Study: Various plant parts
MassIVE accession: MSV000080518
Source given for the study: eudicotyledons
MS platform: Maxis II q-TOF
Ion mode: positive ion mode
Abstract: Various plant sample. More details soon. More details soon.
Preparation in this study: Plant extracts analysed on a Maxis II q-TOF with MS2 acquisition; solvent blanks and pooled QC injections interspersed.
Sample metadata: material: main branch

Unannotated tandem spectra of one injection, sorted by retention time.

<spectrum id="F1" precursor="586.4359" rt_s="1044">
<ms2>
<p mz="147.0802" intensity="66"/>
<p mz="191.1780" intensity="40"/>
<p mz="217.1568" intensity="41"/>
<p mz="265.1760" intensity="67"/>
<p mz="283.1884" intensity="148"/>
<p mz="284.1927" intensity="38"/>
<p mz="407.3659" intensity="27"/>
<p mz="423.3598" intensity="131"/>
<p mz="474.3129" intensity="216"/>
<p mz="475.3140" intensity="49"/>
<p mz="530.3730" intensity="561"/>
<p mz="531.3786" intensity="150"/>
<p mz="532.3845" intensity="35"/>
<p mz="586.4377" intensity="999"/>
</ms2>
</spectrum>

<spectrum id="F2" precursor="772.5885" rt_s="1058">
<ms2>
<p mz="265.0684" intensity="125"/>
<p mz="267.0849" intensity="444"/>
<p mz="283.0802" intensity="158"/>
<p mz="285.0950" intensity="999"/>
<p mz="307.0801" intensity="173"/>
<p mz="325.0886" intensity="193"/>
<p mz="341.1577" intensity="791"/>
<p mz="342.1611" intensity="123"/>
<p mz="381.1527" intensity="465"/>
<p mz="397.2210" intensity="121"/>
<p mz="437.2158" intensity="263"/>
<p mz="453.2844" intensity="296"/>
<p mz="583.4190" intensity="333"/>
<p mz="584.4215" intensity="138"/>
</ms2>
</spectrum>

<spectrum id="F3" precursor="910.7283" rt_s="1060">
<ms2>
<p mz="351.1040" intensity="50"/>
<p mz="390.1571" intensity="55"/>
<p mz="408.1643" intensity="130"/>
<p mz="730.6734" intensity="149"/>
<p mz="731.6680" intensity="71"/>
<p mz="748.6804" intensity="999"/>
<p mz="749.6835" intensity="466"/>
<p mz="750.6898" intensity="108"/>
<p mz="910.7278" intensity="113"/>
</ms2>
</spectrum>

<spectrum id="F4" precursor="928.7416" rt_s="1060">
<ms2>
<p mz="730.6719" intensity="223"/>
<p mz="731.6735" intensity="113"/>
<p mz="748.6812" intensity="999"/>
<p mz="749.6841" intensity="528"/>
<p mz="750.6858" intensity="128"/>
<p mz="766.6893" intensity="61"/>
<p mz="910.7322" intensity="97"/>
<p mz="911.7364" intensity="61"/>
</ms2>
</spectrum>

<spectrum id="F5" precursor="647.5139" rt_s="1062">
<ms2>
<p mz="137.1337" intensity="329"/>
<p mz="147.0813" intensity="560"/>
<p mz="161.1299" intensity="235"/>
<p mz="165.0918" intensity="216"/>
<p mz="205.1961" intensity="223"/>
<p mz="215.1780" intensity="218"/>
<p mz="217.1887" intensity="365"/>
<p mz="243.2076" intensity="225"/>
<p mz="407.3670" intensity="228"/>
<p mz="409.3747" intensity="284"/>
<p mz="423.3927" intensity="205"/>
<p mz="424.3604" intensity="205"/>
<p mz="425.3762" intensity="999"/>
<p mz="426.3816" intensity="424"/>
</ms2>
</spectrum>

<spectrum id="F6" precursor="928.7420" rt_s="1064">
<ms2>
<p mz="730.6692" intensity="208"/>
<p mz="731.6736" intensity="101"/>
<p mz="748.6821" intensity="999"/>
<p mz="749.6838" intensity="526"/>
<p mz="750.6853" intensity="110"/>
<p mz="910.7333" intensity="100"/>
<p mz="911.7368" intensity="57"/>
</ms2>
</spectrum>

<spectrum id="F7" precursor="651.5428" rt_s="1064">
<ms2>
<p mz="95.0855" intensity="159"/>
<p mz="109.1023" intensity="138"/>
<p mz="123.1197" intensity="129"/>
<p mz="137.1308" intensity="132"/>
<p mz="149.1312" intensity="211"/>
<p mz="177.1615" intensity="131"/>
<p mz="191.1776" intensity="186"/>
<p mz="203.1803" intensity="310"/>
<p mz="205.1920" intensity="135"/>
<p mz="217.1960" intensity="200"/>
<p mz="407.3728" intensity="155"/>
<p mz="409.3817" intensity="999"/>
<p mz="410.3872" intensity="297"/>
<p mz="425.3741" intensity="245"/>
</ms2>
</spectrum>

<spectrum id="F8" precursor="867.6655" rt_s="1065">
<ms2>
<p mz="323.1107" intensity="260"/>
<p mz="362.1591" intensity="437"/>
<p mz="379.1717" intensity="118"/>
<p mz="380.1689" intensity="687"/>
<p mz="381.1729" intensity="145"/>
<p mz="436.2321" intensity="999"/>
<p mz="437.2348" intensity="256"/>
<p mz="492.2953" intensity="182"/>
<p mz="509.3098" intensity="223"/>
<p mz="548.3571" intensity="144"/>
<p mz="566.3700" intensity="147"/>
<p mz="678.4924" intensity="339"/>
<p mz="679.4922" intensity="139"/>
<p mz="867.6680" intensity="194"/>
</ms2>
</spectrum>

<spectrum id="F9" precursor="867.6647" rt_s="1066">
<ms2>
<p mz="323.1120" intensity="258"/>
<p mz="362.1587" intensity="408"/>
<p mz="379.1728" intensity="150"/>
<p mz="380.1694" intensity="736"/>
<p mz="381.1718" intensity="152"/>
<p mz="397.1833" intensity="150"/>
<p mz="436.2312" intensity="999"/>
<p mz="437.2341" intensity="255"/>
<p mz="492.2953" intensity="210"/>
<p mz="509.3118" intensity="212"/>
<p mz="548.3569" intensity="139"/>
<p mz="566.3689" intensity="157"/>
<p mz="678.4973" intensity="319"/>
<p mz="867.6648" intensity="165"/>
</ms2>
</spectrum>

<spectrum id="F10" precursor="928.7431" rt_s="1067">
<ms2>
<p mz="730.6726" intensity="170"/>
<p mz="731.6728" intensity="87"/>
<p mz="748.6831" intensity="999"/>
<p mz="749.6848" intensity="503"/>
<p mz="750.6878" intensity="110"/>
<p mz="910.7336" intensity="94"/>
<p mz="911.7393" intensity="56"/>
</ms2>
</spectrum>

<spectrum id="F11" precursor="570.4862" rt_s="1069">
<ms2>
<p mz="111.0809" intensity="71"/>
<p mz="205.1947" intensity="120"/>
<p mz="385.3456" intensity="999"/>
<p mz="386.3481" intensity="298"/>
</ms2>
</spectrum>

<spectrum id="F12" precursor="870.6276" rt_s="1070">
<ms2>
<p mz="323.1115" intensity="999"/>
<p mz="362.1590" intensity="323"/>
<p mz="379.1738" intensity="475"/>
<p mz="380.1714" intensity="475"/>
<p mz="381.1717" intensity="186"/>
<p mz="397.1843" intensity="459"/>
<p mz="436.2328" intensity="425"/>
<p mz="437.2365" intensity="262"/>
<p mz="509.3119" intensity="804"/>
<p mz="510.3148" intensity="206"/>
<p mz="621.4346" intensity="245"/>
<p mz="681.4554" intensity="174"/>
<p mz="793.5788" intensity="190"/>
<p mz="870.6266" intensity="215"/>
</ms2>
</spectrum>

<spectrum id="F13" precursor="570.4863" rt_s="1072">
<ms2>
<p mz="109.1030" intensity="58"/>
<p mz="123.1174" intensity="58"/>
<p mz="205.1965" intensity="112"/>
<p mz="385.3448" intensity="999"/>
<p mz="386.3498" intensity="266"/>
<p mz="387.3534" intensity="46"/>
<p mz="407.3672" intensity="84"/>
</ms2>
</spectrum>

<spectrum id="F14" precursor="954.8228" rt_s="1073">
<ms2>
<p mz="137.1325" intensity="42"/>
<p mz="191.1786" intensity="170"/>
<p mz="205.1937" intensity="45"/>
<p mz="219.2096" intensity="181"/>
<p mz="259.2417" intensity="45"/>
<p mz="409.3832" intensity="999"/>
<p mz="410.3864" intensity="329"/>
<p mz="411.3904" intensity="43"/>
<p mz="469.4042" intensity="371"/>
<p mz="470.4079" intensity="126"/>
<p mz="486.4302" intensity="174"/>
<p mz="487.4332" intensity="58"/>
</ms2>
</spectrum>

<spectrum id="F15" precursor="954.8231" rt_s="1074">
<ms2>
<p mz="191.1785" intensity="168"/>
<p mz="219.2099" intensity="180"/>
<p mz="409.3830" intensity="999"/>
<p mz="410.3860" intensity="336"/>
<p mz="411.3882" intensity="41"/>
<p mz="469.4045" intensity="396"/>
<p mz="470.4062" intensity="125"/>
<p mz="486.4301" intensity="196"/>
<p mz="487.4334" intensity="56"/>
</ms2>
</spectrum>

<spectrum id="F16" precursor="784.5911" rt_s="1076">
<ms2>
<p mz="235.0952" intensity="106"/>
<p mz="279.0859" intensity="570"/>
<p mz="280.0887" intensity="80"/>
<p mz="297.0963" intensity="667"/>
<p mz="298.1005" intensity="103"/>
<p mz="336.1429" intensity="172"/>
<p mz="337.1475" intensity="75"/>
<p mz="353.1595" intensity="999"/>
<p mz="354.1617" intensity="200"/>
<p mz="409.2220" intensity="163"/>
<p mz="410.2205" intensity="81"/>
<p mz="465.2843" intensity="160"/>
<p mz="595.4218" intensity="290"/>
<p mz="596.4244" intensity="105"/>
</ms2>
</spectrum>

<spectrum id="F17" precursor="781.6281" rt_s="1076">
<ms2>
<p mz="279.0863" intensity="526"/>
<p mz="290.1378" intensity="98"/>
<p mz="297.0966" intensity="644"/>
<p mz="336.1433" intensity="973"/>
<p mz="337.1487" intensity="155"/>
<p mz="353.1592" intensity="999"/>
<p mz="354.1561" intensity="136"/>
<p mz="392.2068" intensity="409"/>
<p mz="393.2106" intensity="112"/>
<p mz="409.2207" intensity="156"/>
<p mz="410.2163" intensity="279"/>
<p mz="465.2851" intensity="166"/>
<p mz="522.3427" intensity="275"/>
<p mz="595.4212" intensity="302"/>
</ms2>
</spectrum>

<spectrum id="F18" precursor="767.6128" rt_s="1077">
<ms2>
<p mz="278.1370" intensity="283"/>
<p mz="304.1168" intensity="61"/>
<p mz="322.1279" intensity="999"/>
<p mz="323.1311" intensity="168"/>
<p mz="334.1990" intensity="117"/>
<p mz="340.1388" intensity="277"/>
<p mz="378.1916" intensity="333"/>
<p mz="396.2011" intensity="708"/>
<p mz="397.2058" intensity="165"/>
<p mz="452.2629" intensity="115"/>
<p mz="508.3258" intensity="354"/>
<p mz="509.3294" intensity="108"/>
<p mz="564.3880" intensity="91"/>
<p mz="620.4485" intensity="60"/>
</ms2>
</spectrum>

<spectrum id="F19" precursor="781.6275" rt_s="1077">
<ms2>
<p mz="246.1484" intensity="96"/>
<p mz="279.0855" intensity="470"/>
<p mz="290.1368" intensity="107"/>
<p mz="297.0958" intensity="764"/>
<p mz="336.1439" intensity="999"/>
<p mz="337.1474" intensity="200"/>
<p mz="353.1588" intensity="997"/>
<p mz="354.1562" intensity="140"/>
<p mz="392.2061" intensity="373"/>
<p mz="409.2183" intensity="178"/>
<p mz="410.2172" intensity="300"/>
<p mz="465.2862" intensity="144"/>
<p mz="522.3440" intensity="260"/>
<p mz="595.4196" intensity="275"/>
</ms2>
</spectrum>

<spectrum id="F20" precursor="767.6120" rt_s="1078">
<ms2>
<p mz="278.1386" intensity="270"/>
<p mz="322.1275" intensity="999"/>
<p mz="323.1294" intensity="155"/>
<p mz="334.2008" intensity="82"/>
<p mz="340.1374" intensity="206"/>
<p mz="378.1910" intensity="373"/>
<p mz="379.1934" intensity="90"/>
<p mz="396.2015" intensity="690"/>
<p mz="397.2051" intensity="138"/>
<p mz="452.2636" intensity="93"/>
<p mz="508.3264" intensity="438"/>
<p mz="509.3307" intensity="146"/>
<p mz="564.3849" intensity="74"/>
<p mz="620.4533" intensity="79"/>
</ms2>
</spectrum>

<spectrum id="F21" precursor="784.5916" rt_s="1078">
<ms2>
<p mz="235.0949" intensity="80"/>
<p mz="279.0856" intensity="477"/>
<p mz="280.0885" intensity="85"/>
<p mz="297.0962" intensity="892"/>
<p mz="298.0989" intensity="143"/>
<p mz="336.1428" intensity="157"/>
<p mz="353.1591" intensity="999"/>
<p mz="354.1614" intensity="202"/>
<p mz="409.2205" intensity="184"/>
<p mz="410.2221" intensity="85"/>
<p mz="465.2838" intensity="135"/>
<p mz="483.2956" intensity="101"/>
<p mz="595.4209" intensity="316"/>
<p mz="596.4235" intensity="130"/>
</ms2>
</spectrum>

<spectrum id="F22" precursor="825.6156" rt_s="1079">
<ms2>
<p mz="307.0846" intensity="36"/>
<p mz="325.0898" intensity="129"/>
<p mz="353.1595" intensity="41"/>
<p mz="409.2228" intensity="53"/>
<p mz="437.2140" intensity="57"/>
<p mz="551.5071" intensity="56"/>
<p mz="646.5974" intensity="55"/>
<p mz="664.6225" intensity="243"/>
<p mz="665.6445" intensity="43"/>
<p mz="666.6441" intensity="58"/>
<p mz="679.4924" intensity="36"/>
<p mz="822.6468" intensity="56"/>
<p mz="823.6592" intensity="120"/>
<p mz="825.6188" intensity="999"/>
</ms2>
</spectrum>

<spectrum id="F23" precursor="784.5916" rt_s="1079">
<ms2>
<p mz="235.0958" intensity="84"/>
<p mz="279.0855" intensity="448"/>
<p mz="297.0965" intensity="999"/>
<p mz="298.0995" intensity="155"/>
<p mz="336.1442" intensity="182"/>
<p mz="353.1591" intensity="938"/>
<p mz="354.1615" intensity="204"/>
<p mz="409.2208" intensity="209"/>
<p mz="410.2199" intensity="83"/>
<p mz="465.2847" intensity="142"/>
<p mz="483.2953" intensity="102"/>
<p mz="595.4205" intensity="330"/>
<p mz="596.4217" intensity="112"/>
<p mz="707.5445" intensity="79"/>
</ms2>
</spectrum>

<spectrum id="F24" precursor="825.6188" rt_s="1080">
<ms2>
<p mz="307.0807" intensity="125"/>
<p mz="325.0909" intensity="292"/>
<p mz="437.2166" intensity="47"/>
<p mz="551.5065" intensity="30"/>
<p mz="567.3462" intensity="32"/>
<p mz="646.6133" intensity="65"/>
<p mz="664.6238" intensity="687"/>
<p mz="665.6292" intensity="205"/>
<p mz="665.6754" intensity="43"/>
<p mz="666.6357" intensity="30"/>
<p mz="679.4791" intensity="37"/>
<p mz="822.6605" intensity="49"/>
<p mz="823.6685" intensity="141"/>
<p mz="825.6215" intensity="999"/>
</ms2>
</spectrum>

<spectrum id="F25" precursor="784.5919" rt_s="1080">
<ms2>
<p mz="279.0855" intensity="379"/>
<p mz="297.0962" intensity="918"/>
<p mz="298.0992" intensity="152"/>
<p mz="336.1424" intensity="209"/>
<p mz="337.1448" intensity="88"/>
<p mz="353.1589" intensity="999"/>
<p mz="354.1622" intensity="241"/>
<p mz="409.2213" intensity="167"/>
<p mz="410.2198" intensity="89"/>
<p mz="465.2832" intensity="167"/>
<p mz="483.2953" intensity="107"/>
<p mz="595.4206" intensity="326"/>
<p mz="596.4217" intensity="136"/>
<p mz="707.5444" intensity="97"/>
</ms2>
</spectrum>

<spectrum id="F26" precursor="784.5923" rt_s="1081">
<ms2>
<p mz="279.0859" intensity="391"/>
<p mz="297.0966" intensity="805"/>
<p mz="298.0990" intensity="121"/>
<p mz="336.1426" intensity="181"/>
<p mz="337.1461" intensity="87"/>
<p mz="353.1589" intensity="999"/>
<p mz="354.1617" intensity="212"/>
<p mz="409.2207" intensity="140"/>
<p mz="410.2193" intensity="81"/>
<p mz="465.2840" intensity="176"/>
<p mz="483.2955" intensity="107"/>
<p mz="595.4206" intensity="377"/>
<p mz="596.4240" intensity="143"/>
<p mz="707.5461" intensity="105"/>
</ms2>
</spectrum>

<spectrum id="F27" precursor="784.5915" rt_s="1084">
<ms2>
<p mz="279.0854" intensity="582"/>
<p mz="297.0961" intensity="990"/>
<p mz="298.0995" intensity="138"/>
<p mz="336.1434" intensity="199"/>
<p mz="337.1468" intensity="107"/>
<p mz="353.1590" intensity="999"/>
<p mz="354.1610" intensity="220"/>
<p mz="409.2215" intensity="236"/>
<p mz="410.2210" intensity="106"/>
<p mz="465.2854" intensity="266"/>
<p mz="483.2943" intensity="126"/>
<p mz="595.4205" intensity="431"/>
<p mz="596.4252" intensity="158"/>
<p mz="707.5450" intensity="118"/>
</ms2>
</spectrum>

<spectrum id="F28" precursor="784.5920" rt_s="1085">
<ms2>
<p mz="279.0854" intensity="562"/>
<p mz="297.0963" intensity="894"/>
<p mz="298.0995" intensity="148"/>
<p mz="336.1440" intensity="219"/>
<p mz="337.1454" intensity="104"/>
<p mz="353.1590" intensity="999"/>
<p mz="354.1606" intensity="229"/>
<p mz="409.2210" intensity="252"/>
<p mz="410.2213" intensity="94"/>
<p mz="465.2842" intensity="239"/>
<p mz="483.2946" intensity="109"/>
<p mz="595.4211" intensity="391"/>
<p mz="596.4228" intensity="148"/>
<p mz="707.5452" intensity="137"/>
</ms2>
</spectrum>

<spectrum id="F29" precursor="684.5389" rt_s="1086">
<ms2>
<p mz="149.0586" intensity="86"/>
<p mz="191.1787" intensity="90"/>
<p mz="239.0542" intensity="999"/>
<p mz="240.0579" intensity="114"/>
<p mz="241.0697" intensity="97"/>
<p mz="257.0638" intensity="77"/>
<p mz="295.1165" intensity="215"/>
<p mz="313.1270" intensity="117"/>
<p mz="369.1905" intensity="73"/>
<p mz="409.3817" intensity="246"/>
<p mz="410.3855" intensity="104"/>
<p mz="425.2526" intensity="160"/>
<p mz="481.3157" intensity="90"/>
<p mz="537.3777" intensity="137"/>
</ms2>
</spectrum>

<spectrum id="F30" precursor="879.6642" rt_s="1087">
<ms2>
<p mz="374.1581" intensity="608"/>
<p mz="375.1651" intensity="115"/>
<p mz="392.1711" intensity="735"/>
<p mz="393.1735" intensity="152"/>
<p mz="448.2331" intensity="999"/>
<p mz="449.2354" intensity="241"/>
<p mz="504.2953" intensity="287"/>
<p mz="560.3541" intensity="167"/>
<p mz="578.3675" intensity="148"/>
<p mz="579.3718" intensity="84"/>
<p mz="690.4932" intensity="371"/>
<p mz="691.4960" intensity="183"/>
<p mz="802.6192" intensity="133"/>
<p mz="879.6625" intensity="182"/>
</ms2>
</spectrum>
